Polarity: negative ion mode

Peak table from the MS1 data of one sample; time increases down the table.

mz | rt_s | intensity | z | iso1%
124.895 | 1075 | 1.9e1 | - | -
112.987 | 1075 | 3.6e1 | - | -
411.758 | 1075 | 1.6e1 | - | -
659.603 | 1075 | 1.6e1 | - | -
205.838 | 1075 | 1.6e1 | - | -
210.838 | 1075 | 1.0e1 | - | -
410.762 | 1076 | 2.9e1 | - | -
326.774 | 1076 | 3.5e1 | - | -
103.923 | 1076 | 3.2e1 | - | -
209.837 | 1076 | 3.1e1 | - | -
675.621 | 1076 | 1.8e1 | - | -
252.838 | 1077 | 3.8e1 | - | -
135.905 | 1077 | 3.3e1 | - | -
706.601 | 1077 | 2.7e1 | - | -
681.599 | 1077 | 2.6e1 | - | -
299.825 | 1077 | 2.3e1 | - | -
230.871 | 1077 | 2.1e1 | - | -
665.617 | 1077 | 2.0e1 | - | -
535.723 | 1077 | 1.9e1 | - | -
800.610 | 1077 | 1.9e1 | - | -
621.637 | 1077 | 1.7e1 | - | -
215.869 | 1077 | 1.5e1 | - | -
420.788 | 1077 | 3.8e1 | - | -
726.594 | 1077 | 3.5e1 | - | -
582.710 | 1077 | 2.7e1 | - | -
404.734 | 1077 | 2.5e1 | - | -
513.715 | 1077 | 1.9e1 | - | -
102.912 | 1077 | 1.0e1 | - | -
605.675 | 1078 | 2.5e1 | - | -
330.799 | 1078 | 1.6e1 | - | -
500.714 | 1078 | 1.5e1 | - | -
375.803 | 1078 | 1.5e1 | - | -
100.956 | 1078 | 1.2e1 | - | -
170.872 | 1078 | 3.4e1 | - | -
529.699 | 1078 | 2.1e1 | - | -
661.624 | 1079 | 2.4e1 | - | -
186.882 | 1079 | 2.1e1 | - | -
308.864 | 1079 | 2.1e1 | - | -
101.938 | 1079 | 1.9e1 | - | -
162.934 | 1079 | 1.7e1 | - | -
653.655 | 1079 | 1.6e1 | - | -
146.893 | 1079 | 1.6e1 | - | -
295.827 | 1080 | 2.2e1 | - | -
488.713 | 1080 | 1.8e1 | - | -
163.842 | 1080 | 1.7e1 | - | -
642.646 | 1080 | 3.5e1 | - | -
687.644 | 1080 | 2.7e1 | - | -
435.731 | 1080 | 2.5e1 | - | -
508.728 | 1080 | 2.4e1 | - | -
255.847 | 1080 | 2.0e1 | - | -
171.880 | 1080 | 1.8e1 | - | -
495.725 | 1080 | 1.4e1 | - | -
157.938 | 1080 | 9.1e0 | - | -
642.637 | 1081 | 3.6e1 | - | -
261.873 | 1081 | 2.3e1 | - | -
129.882 | 1081 | 2.0e1 | - | -
324.765 | 1081 | 2.0e1 | - | -
773.606 | 1081 | 1.9e1 | - | -
659.644 | 1081 | 1.9e1 | - | -
639.643 | 1081 | 1.8e1 | - | -
704.620 | 1081 | 1.6e1 | - | -
817.575 | 1081 | 1.6e1 | - | -
451.804 | 1081 | 1.5e1 | - | -
539.726 | 1082 | 2.4e1 | - | -
326.836 | 1082 | 1.9e1 | - | -
454.798 | 1082 | 1.4e1 | - | -
533.720 | 1082 | 3.1e1 | - | -
252.832 | 1082 | 2.8e1 | - | -
714.638 | 1082 | 2.6e1 | - | -
556.723 | 1082 | 1.2e1 | - | -
558.694 | 1083 | 2.0e1 | - | -
534.723 | 1083 | 1.8e1 | - | -
542.722 | 1083 | 1.6e1 | - | -
636.676 | 1083 | 1.4e1 | - | -
423.780 | 1083 | 1.2e1 | - | -
625.656 | 1083 | 1.8e1 | - | -
146.886 | 1083 | 1.4e1 | - | -
245.816 | 1083 | 1.3e1 | - | -
708.625 | 1083 | 1.3e1 | - | -
646.642 | 1083 | 1.2e1 | - | -
150.916 | 1083 | 9.3e0 | - | -
183.015 | 1084 | 2.0e1 | - | -
130.892 | 1084 | 1.9e1 | - | -
331.805 | 1084 | 9.3e0 | - | -
521.726 | 1084 | 2.4e1 | - | -
554.727 | 1085 | 2.0e1 | - | -
640.646 | 1085 | 1.9e1 | - | -
478.738 | 1085 | 1.0e1 | - | -
364.803 | 1085 | 3.2e1 | - | -
687.657 | 1085 | 2.2e1 | - | -
230.875 | 1085 | 1.6e1 | - | -
580.667 | 1085 | 1.6e1 | - | -
681.624 | 1086 | 1.8e1 | - | -
128.931 | 1086 | 7.4e0 | - | -
800.533 | 1086 | 1.4e1 | - | -
726.597 | 1086 | 1.4e1 | - | -
641.648 | 1086 | 1.0e1 | - | -
206.972 | 1086 | 9.1e0 | - | -
207.934 | 1086 | 8.1e0 | - | -
103.919 | 1087 | 2.5e1 | - | -
560.689 | 1087 | 2.1e1 | - | -
129.882 | 1087 | 1.7e1 | - | -
115.927 | 1087 | 1.1e1 | - | -
571.714 | 1087 | 8.4e0 | - | -
408.794 | 1087 | 2.4e1 | - | -
362.798 | 1087 | 1.4e1 | - | -
145.878 | 1087 | 1.3e1 | - | -
599.706 | 1087 | 1.3e1 | - | -
100.937 | 1087 | 1.2e1 | - | -
569.692 | 1087 | 9.1e0 | - | -
206.924 | 1088 | 9.1e0 | - | -
615.713 | 1088 | 3.0e1 | - | -
118.943 | 1088 | 1.0e1 | - | -
101.944 | 1088 | 9.1e0 | - | -
104.923 | 1089 | 4.1e0 | - | -
572.698 | 1089 | 2.1e1 | - | -
336.875 | 1089 | 1.9e1 | - | -
638.675 | 1089 | 1.2e1 | - | -
636.657 | 1090 | 1.1e1 | - | -
145.935 | 1090 | 3.3e1 | - | -
334.792 | 1090 | 2.6e1 | - | -
144.946 | 1090 | 1.1e1 | - | -
629.656 | 1090 | 4.1e0 | - | -
364.807 | 1091 | 3.0e1 | - | -
387.791 | 1091 | 1.1e1 | - | -
605.672 | 1091 | 1.4e1 | - | -
103.951 | 1091 | 6.6e0 | - | -
732.632 | 1091 | 6.1e0 | - | -
680.607 | 1091 | 5.1e0 | - | -
389.790 | 1091 | 5.1e0 | - | -
132.877 | 1092 | 7.1e0 | - | -
699.655 | 1092 | 7.1e0 | - | -
621.657 | 1092 | 6.1e0 | - | -
453.786 | 1092 | 3.0e1 | - | -
152.899 | 1092 | 2.9e1 | - | -
642.638 | 1092 | 1.3e1 | - | -
191.933 | 1092 | 6.1e0 | - | -
566.719 | 1093 | 1.2e1 | - | -
162.980 | 1093 | 8.1e0 | - | -
147.903 | 1093 | 5.1e0 | - | -
451.794 | 1093 | 9.1e0 | - | -
118.990 | 1093 | 7.1e0 | - | -
152.899 | 1094 | 2.9e1 | - | -
180.906 | 1094 | 1.7e1 | - | -
319.809 | 1094 | 1.6e1 | - | -
671.642 | 1094 | 1.4e1 | - | -
487.713 | 1094 | 5.1e0 | - | -
174.881 | 1095 | 2.6e1 | - | -
100.952 | 1095 | 1.4e1 | - | -
683.662 | 1095 | 6.1e0 | - | -
529.716 | 1095 | 9.1e0 | - | -
219.874 | 1096 | 1.0e1 | - | -
609.645 | 1096 | 7.1e0 | - | -
486.688 | 1096 | 4.1e0 | - | -
757.555 | 1096 | 4.1e0 | - | -
183.018 | 1097 | 1.6e1 | - | -
129.884 | 1097 | 1.2e1 | - | -
716.648 | 1097 | 9.7e0 | - | -
607.685 | 1097 | 7.1e0 | - | -
191.937 | 1097 | 7.1e0 | - | -
352.866 | 1097 | 2.3e1 | - | -
129.887 | 1098 | 9.9e0 | - | -
175.873 | 1098 | 5.8e0 | - | -
164.891 | 1098 | 7.1e0 | - | -
178.984 | 1098 | 5.9e0 | - | -
170.876 | 1098 | 5.1e0 | - | -
217.860 | 1099 | 3.4e1 | - | -
335.796 | 1099 | 8.1e0 | - | -
455.780 | 1099 | 9.1e0 | - | -
350.842 | 1100 | 7.1e0 | - | -
156.905 | 1100 | 6.1e0 | - | -
206.976 | 1101 | 1.3e1 | - | -
576.678 | 1101 | 8.1e0 | - | -
556.717 | 1101 | 7.1e0 | - | -
504.724 | 1101 | 4.1e0 | - | -
152.899 | 1101 | 2.4e1 | - | -
165.925 | 1101 | 4.1e0 | - | -
145.932 | 1102 | 1.9e1 | - | -
117.936 | 1102 | 5.1e0 | - | -
741.528 | 1102 | 2.0e0 | - | -
395.788 | 1102 | 6.1e0 | - | -
580.694 | 1102 | 6.1e0 | - | -
638.633 | 1103 | 6.1e0 | - | -
589.670 | 1103 | 4.1e0 | - | -
136.867 | 1103 | 4.1e0 | - | -
703.611 | 1103 | 4.1e0 | - | -
251.822 | 1103 | 2.0e0 | - | -
190.871 | 1103 | 7.2e0 | - | -
611.742 | 1103 | 4.5e0 | - | -
654.656 | 1104 | 6.1e0 | - | -
765.613 | 1104 | 3.0e0 | - | -
423.780 | 1104 | 8.4e0 | - | -
418.798 | 1104 | 8.1e0 | - | -
796.536 | 1104 | 3.0e0 | - | -
178.979 | 1105 | 9.1e0 | - | -
335.802 | 1105 | 7.1e0 | - | -
112.989 | 1105 | 2.0e0 | - | -
611.114 | 1105 | 2.0e0 | - | -
164.896 | 1105 | 1.0e1 | - | -
100.933 | 1105 | 9.1e0 | - | -
484.801 | 1105 | 3.7e0 | - | -
683.630 | 1105 | 3.0e0 | - | -
159.899 | 1106 | 1.1e1 | - | -
156.896 | 1106 | 8.1e0 | - | -
788.582 | 1106 | 3.0e0 | - | -
332.854 | 1106 | 2.0e0 | - | -
261.889 | 1106 | 5.1e0 | - | -
546.726 | 1106 | 3.0e0 | - | -
671.642 | 1107 | 6.1e0 | - | -
627.714 | 1107 | 3.0e0 | - | -
262.863 | 1108 | 2.0e1 | - | -
178.982 | 1108 | 1.1e1 | - | -
115.919 | 1108 | 4.1e0 | - | -
638.656 | 1108 | 4.1e0 | - | -
206.974 | 1109 | 1.3e1 | - | -
219.879 | 1109 | 8.1e0 | - | -
128.934 | 1109 | 6.1e0 | - | -
324.827 | 1109 | 2.0e0 | - | -
147.891 | 1109 | 6.5e0 | - | -
101.942 | 1109 | 6.1e0 | - | -
118.945 | 1109 | 3.0e0 | - | -
132.875 | 1109 | 3.0e0 | - | -
136.911 | 1110 | 6.1e0 | - | -
657.737 | 1110 | 2.0e0 | - | -
174.879 | 1111 | 1.7e1 | - | -
136.911 | 1111 | 6.1e0 | - | -
146.885 | 1111 | 5.4e0 | - | -
134.866 | 1111 | 5.1e0 | - | -
264.874 | 1111 | 4.1e0 | - | -
543.708 | 1111 | 4.1e0 | - | -
627.643 | 1111 | 3.0e0 | - | -
162.891 | 1112 | 1.8e1 | - | -
152.900 | 1112 | 1.5e1 | - | -
160.899 | 1112 | 1.1e1 | - | -
159.895 | 1112 | 1.1e1 | - | -
142.910 | 1112 | 2.0e0 | - | -
429.794 | 1112 | 4.4e0 | - | -
134.988 | 1113 | 1.3e1 | - | -
615.709 | 1113 | 6.1e0 | - | -
230.875 | 1113 | 5.1e0 | - | -
146.941 | 1113 | 3.0e1 | - | -
173.874 | 1114 | 3.1e1 | - | -
103.924 | 1114 | 1.4e1 | - | -
190.872 | 1114 | 6.1e0 | - | -
128.929 | 1114 | 4.1e0 | - | -
130.893 | 1114 | 3.0e0 | - | -
535.738 | 1114 | 3.0e0 | - | -
190.931 | 1114 | 3.2e1 | - | -
162.988 | 1114 | 1.4e1 | - | -
144.954 | 1114 | 3.0e0 | - | -
180.901 | 1115 | 1.2e1 | - | -
101.944 | 1115 | 7.1e0 | - | -
152.904 | 1116 | 1.8e1 | - | -
482.806 | 1116 | 5.1e0 | - | -
103.955 | 1116 | 3.0e0 | - | -
245.797 | 1116 | 3.0e0 | - | -
231.812 | 1116 | 2.0e0 | - | -
132.871 | 1116 | 6.1e0 | - | -
113.946 | 1116 | 4.1e0 | - | -
134.993 | 1117 | 1.6e1 | - | -
156.897 | 1117 | 6.1e0 | - | -
303.873 | 1117 | 3.0e0 | - | -
577.728 | 1117 | 2.0e0 | - | -
116.931 | 1117 | 1.5e1 | - | -
159.897 | 1117 | 1.0e1 | - | -
128.937 | 1117 | 4.1e0 | - | -
263.870 | 1118 | 2.3e1 | - | -
217.860 | 1118 | 1.8e1 | - | -
270.872 | 1118 | 6.1e0 | - | -
579.044 | 1118 | 2.0e0 | - | -
218.870 | 1118 | 1.7e1 | - | -
235.857 | 1118 | 2.0e0 | - | -
290.859 | 1118 | 2.0e0 | - | -
145.933 | 1119 | 1.4e1 | - | -
160.901 | 1119 | 1.1e1 | - | -
570.718 | 1119 | 6.1e0 | - | -
533.740 | 1119 | 4.1e0 | - | -
358.821 | 1119 | 3.0e0 | - | -
191.942 | 1119 | 2.0e0 | - | -
117.933 | 1120 | 6.1e0 | - | -
148.903 | 1120 | 4.1e0 | - | -
128.925 | 1120 | 3.0e0 | - | -
115.927 | 1120 | 6.1e0 | - | -
172.867 | 1121 | 5.1e0 | - | -
515.708 | 1121 | 2.0e0 | - | -
134.986 | 1122 | 1.1e1 | - | -
173.871 | 1122 | 2.2e1 | - | -
128.925 | 1123 | 3.0e0 | - | -
297.829 | 1123 | 2.0e0 | - | -
190.931 | 1123 | 2.5e1 | - | -
103.921 | 1123 | 1.7e1 | - | -
183.019 | 1123 | 1.5e1 | - | -
305.856 | 1123 | 6.1e0 | - | -
173.874 | 1124 | 2.0e1 | - | -
469.811 | 1124 | 8.1e0 | - | -
260.854 | 1124 | 4.1e0 | - | -
112.985 | 1125 | 2.0e0 | - | -
206.974 | 1125 | 1.8e1 | - | -
151.927 | 1125 | 3.0e0 | - | -
307.862 | 1126 | 1.1e1 | - | -
103.918 | 1127 | 1.3e1 | - | -
190.935 | 1128 | 3.5e1 | - | -
161.899 | 1128 | 7.1e0 | - | -
401.807 | 1128 | 5.1e0 | - | -
134.988 | 1128 | 1.3e1 | - | -
103.948 | 1128 | 3.0e0 | - | -
636.660 | 1128 | 2.0e0 | - | -
104.937 | 1128 | 2.0e0 | - | -
101.939 | 1129 | 5.1e0 | - | -
147.900 | 1129 | 4.1e0 | - | -
554.739 | 1129 | 3.0e0 | - | -
112.980 | 1129 | 2.0e0 | - | -
116.930 | 1130 | 1.3e1 | - | -
162.900 | 1131 | 1.5e1 | - | -
118.994 | 1131 | 1.2e1 | - | -
146.896 | 1131 | 7.7e0 | - | -
186.883 | 1131 | 6.1e0 | - | -
117.936 | 1131 | 5.1e0 | - | -
495.717 | 1131 | 2.0e0 | - | -
162.984 | 1132 | 1.9e1 | - | -
100.950 | 1132 | 5.1e0 | - | -
130.889 | 1132 | 3.0e0 | - | -
410.772 | 1132 | 3.0e0 | - | -
158.898 | 1133 | 8.1e0 | - | -
453.791 | 1133 | 6.1e0 | - | -
136.914 | 1133 | 6.1e0 | - | -
459.740 | 1133 | 2.0e0 | - | -
173.876 | 1133 | 2.6e1 | - | -
190.882 | 1133 | 4.1e0 | - | -
143.902 | 1133 | 4.1e0 | - | -
316.879 | 1135 | 6.1e0 | - | -
584.734 | 1135 | 2.0e0 | - | -
380.799 | 1136 | 3.0e0 | - | -
657.689 | 1136 | 3.0e0 | - | -
206.981 | 1136 | 2.1e1 | - | -
188.934 | 1136 | 5.1e0 | - | -
146.941 | 1137 | 2.6e1 | - | -
178.980 | 1137 | 1.1e1 | - | -
605.671 | 1137 | 3.0e0 | - | -
104.930 | 1137 | 3.0e0 | - | -
100.930 | 1137 | 3.0e0 | - | -
582.713 | 1137 | 2.0e0 | - | -
183.016 | 1138 | 1.7e1 | - | -
262.868 | 1138 | 1.4e1 | - | -
145.933 | 1138 | 1.3e1 | - | -
218.875 | 1138 | 1.0e1 | - | -
190.931 | 1138 | 2.6e1 | - | -
206.976 | 1139 | 1.9e1 | - | -
134.988 | 1139 | 1.5e1 | - | -
160.898 | 1139 | 1.0e1 | - | -
582.713 | 1139 | 2.0e0 | - | -
134.863 | 1139 | 6.1e0 | - | -
103.921 | 1140 | 1.1e1 | - | -
350.835 | 1140 | 4.9e0 | - | -
101.941 | 1140 | 4.1e0 | - | -
104.930 | 1140 | 3.0e0 | - | -
212.934 | 1140 | 2.0e0 | - | -
217.862 | 1140 | 1.7e1 | - | -
162.894 | 1140 | 1.3e1 | - | -
158.891 | 1141 | 5.3e0 | - | -
453.795 | 1141 | 5.6e0 | - | -
151.920 | 1141 | 4.1e0 | - | -
347.812 | 1141 | 3.0e0 | - | -
196.884 | 1141 | 3.0e0 | - | -
130.893 | 1142 | 4.1e0 | - | -
605.705 | 1142 | 3.0e0 | - | -
104.935 | 1142 | 3.0e0 | - | -
162.987 | 1143 | 1.4e1 | - | -
129.876 | 1143 | 3.0e0 | - | -
183.018 | 1144 | 2.0e1 | - | -
103.921 | 1144 | 1.9e1 | - | -
105.940 | 1144 | 7.1e0 | - | -
132.867 | 1144 | 5.1e0 | - | -
150.918 | 1145 | 6.1e0 | - | -
342.852 | 1145 | 2.0e0 | - | -
145.935 | 1145 | 1.1e1 | - | -
570.713 | 1145 | 6.1e0 | - | -
100.933 | 1146 | 8.1e0 | - | -
160.895 | 1146 | 1.3e1 | - | -
316.868 | 1146 | 5.1e0 | - | -
162.897 | 1147 | 1.5e1 | - | -
178.978 | 1147 | 1.1e1 | - | -
541.723 | 1147 | 4.1e0 | - | -
134.993 | 1147 | 1.1e1 | - | -
152.897 | 1147 | 9.7e0 | - | -
105.934 | 1147 | 9.6e0 | - | -
343.796 | 1147 | 2.0e0 | - | -
295.831 | 1148 | 4.1e0 | - | -
190.928 | 1149 | 2.1e1 | - | -
134.983 | 1149 | 9.1e0 | - | -
118.939 | 1149 | 4.1e0 | - | -
103.949 | 1149 | 2.0e0 | - | -
116.935 | 1149 | 1.1e1 | - | -
115.924 | 1149 | 5.1e0 | - | -
136.916 | 1150 | 5.9e0 | - | -
620.032 | 1150 | 5.1e0 | - | -
454.790 | 1150 | 3.0e0 | - | -
117.936 | 1150 | 6.1e0 | - | -
190.877 | 1151 | 7.1e0 | - | -
173.877 | 1151 | 1.7e1 | - | -
